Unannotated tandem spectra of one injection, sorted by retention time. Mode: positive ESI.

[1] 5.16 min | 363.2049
130.980:3 177.004:2 181.986:2 183.067:5 184.070:2 201.079:11 210.938:2 217.955:2 219.091:17 227.041:3 237.099:100 237.166:2 238.109:6 239.108:3 243.097:2 255.108:14 256.108:3 279.110:2

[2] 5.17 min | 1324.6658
169.133:15 183.147:45 185.098:20 211.145:17 226.118:100 226.155:20 227.121:14 268.128:20 286.143:35 323.172:19 339.209:17 340.158:14 371.227:35 381.213:34 382.213:15 399.226:30 422.241:16 426.230:19 436.255:52 437.262:13 465.220:14 493.287:16 507.225:23 511.280:36 598.299:33 624.372:31 625.368:15 728.410:13 729.402:14 946.552:18 947.546:15 1059.622:24 1060.619:18 1060.935:14 1143.647:19 1292.703:27

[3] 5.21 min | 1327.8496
110.071:20 183.150:49 185.092:36 211.144:60 226.117:100 227.122:25 257.128:20 268.129:41 286.141:87 309.155:24 323.172:19 327.164:28 339.206:23 342.184:29 371.228:27 381.213:92 399.225:91 436.253:88 437.255:24 440.249:22 470.236:27 487.266:20 507.220:27 511.288:32 572.833:17 598.307:36 599.302:21 624.371:40 862.473:20 905.439:22 1059.617:33 1060.599:25 1061.242:21 1061.595:18 1143.647:27 1144.657:18

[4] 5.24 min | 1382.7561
169.097:35 211.141:25 226.116:39 244.168:54 245.129:24 261.121:28 268.163:35 367.231:57 410.241:39 437.221:25 453.252:37 465.208:39 473.244:40 481.322:25 566.344:31 578.294:42 579.295:29 584.306:38 675.351:24 677.395:39 682.364:55 682.876:30 683.379:25 712.401:33 736.362:35 776.461:30 889.557:26 922.030:27 1143.615:28 1167.611:38 1168.612:26 1284.679:40 1285.702:40 1363.729:100 1364.737:66 1365.730:38

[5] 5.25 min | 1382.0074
169.095:26 183.146:26 226.117:70 244.167:61 268.167:53 282.181:29 367.234:44 410.240:48 411.243:23 437.216:26 453.253:47 460.217:34 473.240:42 480.318:59 481.313:24 550.301:33 566.325:41 578.296:43 579.305:36 584.306:35 584.806:37 585.304:32 682.367:47 683.370:37 736.370:45 776.463:33 889.544:24 942.492:24 961.483:33 1167.606:45 1168.606:23 1284.707:52 1285.710:44 1363.729:100 1364.726:85 1365.739:58

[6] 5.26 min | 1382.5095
169.098:38 183.150:31 211.146:25 226.118:74 244.167:29 268.164:46 282.182:32 318.142:24 340.164:25 367.235:44 410.242:78 436.251:28 453.246:52 460.225:30 465.215:27 474.240:26 480.316:49 566.326:40 578.294:58 579.294:29 584.309:40 584.805:24 682.371:38 682.865:29 683.376:23 736.366:45 739.408:25 776.467:29 922.521:27 942.502:31 1167.608:54 1284.702:40 1285.688:23 1363.729:100 1364.738:76 1365.735:33

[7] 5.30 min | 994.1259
110.071:11 129.100:15 157.095:13 169.132:21 183.150:36 197.127:26 198.122:25 200.101:14 205.116:14 211.142:45 212.142:14 217.134:19 226.119:100 226.154:13 233.124:13 252.109:15 268.167:16 280.163:21 282.178:13 309.153:23 323.168:16 324.225:17 327.160:18 340.200:13 354.180:24 410.235:12 425.261:15 436.253:25 452.310:11 453.242:18 511.286:24 566.319:13 578.290:12 604.353:15 624.372:28 697.375:15

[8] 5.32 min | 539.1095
98.974:6 117.094:5 163.147:7 167.019:9 180.989:7 184.073:6 187.016:7 191.029:6 214.878:6 243.994:7 280.041:6 283.049:6 314.940:7 317.017:7 334.923:5 358.391:6 364.972:6 367.056:6 374.065:6 391.045:5 392.082:6 393.154:6 395.169:7 396.093:6 401.056:9 403.056:6 424.088:6 451.078:6 461.080:6 467.553:6 470.441:8 480.098:23 481.116:12 482.097:6 531.997:6 539.106:100

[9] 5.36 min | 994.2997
104.055:15 110.073:12 129.102:13 169.132:11 183.149:72 197.126:27 198.125:31 199.101:12 207.107:12 211.142:47 217.135:13 226.118:100 227.122:13 268.129:13 268.167:19 286.155:11 294.180:11 299.177:13 318.140:12 325.194:13 339.200:19 340.165:14 399.222:11 436.262:19 440.251:15 453.250:17 487.264:12 511.291:21 565.311:13 598.302:14 599.290:11 624.370:21 663.412:13 691.395:13 698.368:12 745.417:11

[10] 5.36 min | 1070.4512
183.147:51 197.126:19 198.122:19 211.145:33 226.119:100 226.152:19 245.129:14 268.166:19 280.164:12 282.180:13 294.178:14 323.170:17 324.231:13 327.169:15 339.203:16 339.238:10 354.174:18 365.210:11 367.236:10 436.253:25 448.225:10 470.244:14 511.289:20 533.320:11 566.330:14 578.299:15 598.294:16 624.372:27 625.374:13 640.383:13 640.876:10 683.374:11 697.367:16 862.474:12 956.039:10 1059.623:12

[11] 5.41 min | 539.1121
153.008:5 184.070:4 202.961:4 224.949:4 257.086:3 331.375:3 342.925:4 349.039:3 369.075:3 376.071:5 389.041:4 391.236:5 396.983:4 402.193:4 406.058:5 406.121:4 408.100:8 415.942:4 416.141:3 441.067:3 453.114:4 454.095:5 467.111:6 480.099:16 481.110:3 482.098:5 490.913:3 492.819:3 509.094:8 511.100:5 537.091:12 539.108:100

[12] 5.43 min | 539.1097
83.089:7 149.009:7 194.068:7 206.032:5 220.078:6 221.910:6 227.028:7 248.926:7 293.960:9 294.931:6 339.420:8 348.943:7 350.207:6 351.077:6 353.939:6 357.167:6 360.022:7 361.929:6 363.020:6 365.077:6 372.887:6 374.060:12 381.083:7 393.077:7 419.159:6 447.048:6 450.084:17 454.087:9 480.106:9 481.117:7 482.083:8 484.093:6 509.972:6 537.095:12 537.136:6 539.109:100

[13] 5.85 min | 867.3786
90.977:5 110.069:5 141.039:4 160.103:4 169.131:4 233.131:4 239.125:5 242.153:4 243.023:5 260.117:4 319.184:4 321.152:3 347.147:5 354.184:4 398.193:4 437.191:11 452.172:4 453.065:5 453.169:100 454.169:31 455.166:5 456.170:6 476.219:4 505.298:4 507.241:5 514.989:4 516.972:4 585.982:3 591.979:4 601.014:4 606.544:4 640.862:4 665.938:4 682.905:5 684.506:3 717.338:4

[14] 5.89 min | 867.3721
137.073:4 169.018:5 226.111:5 230.056:4 237.119:5 252.956:4 260.947:4 267.055:4 268.165:5 286.128:4 339.213:5 357.086:5 365.213:5 392.084:6 397.003:5 452.373:5 453.166:100 454.172:23 455.166:12 469.999:4 494.348:4 497.205:4 510.099:4 511.421:4 544.321:4 545.315:4 567.203:4 600.252:4 604.332:6 622.671:4 623.391:8 638.845:4 642.823:4 660.004:5 700.634:4 784.633:5

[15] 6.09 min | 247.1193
110.981:13 123.017:13 127.059:11 139.005:12 149.009:10 165.007:15 165.112:14 174.046:14 203.060:11 211.101:26 215.059:15 229.109:63 230.114:13 231.020:11 247.122:100

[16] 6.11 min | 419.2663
211.100:13 229.111:18 230.116:2 247.121:62 248.125:6 265.131:100 266.137:8 283.142:15 284.147:2 419.268:4

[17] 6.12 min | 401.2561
211.100:13 229.108:12 230.112:3 247.120:61 247.165:4 248.119:5 249.151:5 250.160:3 265.132:100 266.136:8 267.127:2 283.141:8 327.185:2

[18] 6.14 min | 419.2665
211.101:13 212.105:3 229.111:21 247.121:58 248.123:5 249.151:3 265.090:2 265.130:100 266.134:13 283.140:7 288.149:3 359.063:3

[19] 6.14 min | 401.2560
93.070:3 130.999:4 150.964:2 163.998:3 194.066:2 195.121:3 196.970:2 211.064:2 211.101:10 212.103:5 222.995:3 229.111:26 230.117:3 238.993:3 245.079:3 247.081:3 247.120:53 248.127:5 249.151:8 262.952:2 265.131:100 266.135:11 283.143:8 287.104:3 291.206:3 297.925:2 302.075:4 309.171:8 321.084:3 327.192:2 331.138:3 359.065:2 397.112:3

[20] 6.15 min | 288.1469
116.074:6 135.013:9 147.007:5 150.954:6 156.978:5 163.022:5 167.020:7 175.146:5 179.052:7 195.067:5 203.067:7 211.100:20 225.038:5 229.115:32 247.122:60 248.128:6 260.092:5 262.833:5 263.098:7 265.131:100 266.135:40 267.133:8 283.142:17 284.140:6

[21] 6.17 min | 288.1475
98.984:5 127.033:5 131.001:12 133.997:5 137.038:7 149.007:5 151.024:5 190.963:8 211.106:15 220.928:5 229.109:11 233.101:8 246.148:7 247.121:60 248.122:7 250.862:5 263.096:7 265.102:5 265.132:100 266.134:15 267.147:5 283.139:8 284.135:5 288.149:6

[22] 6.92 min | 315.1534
82.985:4 91.055:5 109.101:7 127.039:3 158.994:3 166.997:4 179.052:5 197.112:3 205.067:7 207.052:3 207.091:6 213.043:4 232.068:3 239.131:21 240.133:4 251.068:4 255.095:3 257.142:35 258.145:7 269.000:4 270.018:3 271.114:4 275.154:100 276.149:4 276.177:3 277.157:8 277.872:3 280.157:3 291.127:7 293.162:27 294.171:4 308.133:6 309.140:5 310.131:3 311.168:6 315.154:5

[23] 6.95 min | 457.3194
239.132:10 257.143:22 275.152:100 276.155:14 277.187:6 293.163:44 294.166:7 311.173:6

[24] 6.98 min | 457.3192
239.131:11 240.138:2 257.142:22 258.146:3 275.153:100 276.155:16 277.186:4 293.163:47 294.165:7 311.171:6

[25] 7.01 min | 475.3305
239.134:12 257.142:26 258.146:4 275.152:100 275.208:2 276.153:10 276.882:2 277.152:5 277.187:2 291.121:3 293.163:39 294.168:6 307.113:2 311.172:7 423.960:2 457.323:4 475.324:2

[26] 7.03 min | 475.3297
191.165:2 218.980:2 239.132:10 240.139:4 255.099:2 257.139:28 258.148:3 259.149:2 275.154:100 276.154:16 277.152:2 279.033:3 279.149:2 282.107:2 293.162:37 294.165:8 311.179:9 457.326:4

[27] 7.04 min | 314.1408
95.053:4 95.083:3 121.060:5 133.016:3 146.983:4 147.032:3 149.016:3 151.146:3 154.125:3 163.013:3 165.038:4 166.962:4 185.123:4 189.006:4 195.960:4 235.072:4 238.034:5 239.138:11 249.080:3 251.073:4 257.142:18 258.142:3 261.130:3 269.090:5 271.099:4 273.114:3 275.153:100 275.247:4 275.330:3 276.153:13 282.896:4 291.123:5 293.162:47 294.166:4 295.171:3 311.176:7

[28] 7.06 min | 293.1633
128.063:2 134.975:3 136.995:3 172.118:2 233.106:3 239.129:30 240.137:7 251.067:3 257.140:39 257.200:2 258.144:3 266.708:2 275.151:100 276.153:12 277.149:2 291.196:3 293.161:51

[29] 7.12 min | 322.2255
86.974:4 100.991:8 103.080:3 112.026:24 121.032:4 131.001:25 147.079:3 149.012:51 151.017:4 153.004:3 167.023:43 168.024:7 168.048:3 184.031:3 185.035:7 191.176:3 223.048:40 224.053:4 225.056:3 229.215:4 233.064:3 239.138:4 247.238:3 249.180:3 267.162:25 269.160:4 272.937:3 275.154:4 276.170:4 285.176:12 285.246:6 286.181:4 286.327:4 303.184:100 304.189:13 304.334:3

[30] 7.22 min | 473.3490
95.085:6 112.027:31 112.995:4 131.001:29 149.013:29 167.023:49 168.022:3 185.030:17 211.205:4 217.127:65 218.128:4 223.049:100 224.051:9 226.138:6 267.160:21 268.169:5 285.172:35 285.241:16 286.183:8 303.183:96 304.187:18 305.185:5 321.192:16 322.226:62 322.726:18 323.225:11 323.725:4 329.201:3 339.215:4 341.196:8 359.212:77 360.215:14 361.217:5 377.220:65 378.222:11 433.252:4

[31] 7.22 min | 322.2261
82.981:3 93.022:3 95.086:7 103.072:4 110.975:3 112.028:5 112.988:4 119.005:4 121.039:3 131.002:20 136.005:2 149.012:23 150.022:3 153.007:2 167.023:29 171.015:3 185.012:2 185.032:4 191.024:3 193.193:2 211.204:6 221.086:2 223.050:22 229.216:7 241.068:3 267.163:19 269.086:2 269.142:3 269.991:2 285.175:31 285.243:21 286.176:7 301.169:3 303.185:100 304.190:14 307.181:2

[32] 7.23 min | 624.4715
112.028:3 217.127:21 223.049:7 226.132:4 285.242:3 303.184:6 322.226:52 322.728:19 323.230:6 325.234:100 326.240:8 331.230:2 359.210:8 377.221:7 540.008:3 622.029:20

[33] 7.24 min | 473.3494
112.028:19 121.033:6 123.117:5 131.001:27 149.013:35 167.022:44 169.022:5 180.107:6 185.033:4 211.206:8 217.127:48 217.197:3 218.126:4 223.048:84 224.052:8 226.136:10 241.060:6 267.162:16 268.167:6 285.175:37 285.245:8 303.185:100 304.185:13 305.194:8 321.196:29 322.226:43 322.724:16 323.229:11 341.201:7 359.209:57 360.211:13 377.221:45 378.223:12 381.211:3 415.234:4 433.240:3

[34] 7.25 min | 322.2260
77.039:4 85.114:7 93.020:4 95.086:4 112.028:4 112.991:7 119.006:4 119.088:4 131.002:24 132.003:4 149.012:46 150.016:6 154.127:4 159.023:4 159.119:4 167.023:52 170.108:4 171.012:3 173.048:3 185.029:7 195.018:3 211.203:11 221.104:4 223.048:27 231.176:4 267.166:25 268.164:13 285.173:28 285.243:10 286.184:5 286.245:4 287.187:3 299.133:7 301.166:4 303.183:100 304.186:19

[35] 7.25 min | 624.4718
217.126:9 223.049:4 285.240:2 303.184:4 322.226:22 322.728:9 323.254:4 325.235:100 326.238:8 359.210:6 377.222:3 477.990:3 540.004:6 558.019:3 622.029:45

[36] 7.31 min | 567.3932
82.945:4 112.990:5 221.026:4 259.068:4 260.956:4 263.196:4 265.156:4 267.164:19 283.154:29 285.171:30 285.215:4 285.917:5 301.169:50 302.172:15 303.184:100 303.268:5 304.188:12 305.182:5 307.179:4 311.191:7 321.193:18 322.204:5 329.192:4 339.217:6 341.195:10 348.245:4 359.208:9 360.221:4 368.699:4 375.192:6 383.130:6 385.192:6 399.186:5 479.252:4 509.828:4 567.398:13

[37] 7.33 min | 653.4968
217.124:5 325.234:100 326.237:12 335.233:8 335.736:3 348.240:3 351.250:76 352.253:15

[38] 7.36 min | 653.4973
112.025:3 149.003:3 210.114:2 217.126:3 303.186:5 315.159:3 321.239:2 325.234:100 326.236:21 329.200:2 335.232:2 351.195:2 351.249:88 352.255:13 353.263:3 363.224:2 367.187:2 388.207:2

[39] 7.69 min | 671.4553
150.018:3 184.955:3 237.028:3 262.930:3 265.030:3 277.002:6 303.194:3 317.178:69 317.396:3 318.177:13 318.807:3 319.193:15 320.205:6 321.205:4 327.229:3 335.190:100 336.193:14 337.202:70 338.207:14 339.217:5 344.129:3 355.212:14 358.217:3 371.164:3 393.233:14 400.331:4 522.148:3 615.069:4 635.365:3 653.076:4 669.414:3

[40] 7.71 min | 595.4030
301.197:3 317.178:71 318.182:13 319.154:2 319.185:3 335.188:100 336.191:21 337.174:2 353.199:2

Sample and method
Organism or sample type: Homo sapiens
MS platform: maXis
Extract: methanol-water (4:1)
Method: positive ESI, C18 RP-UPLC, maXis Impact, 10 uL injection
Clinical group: healthy
Material: breast milk
MassIVE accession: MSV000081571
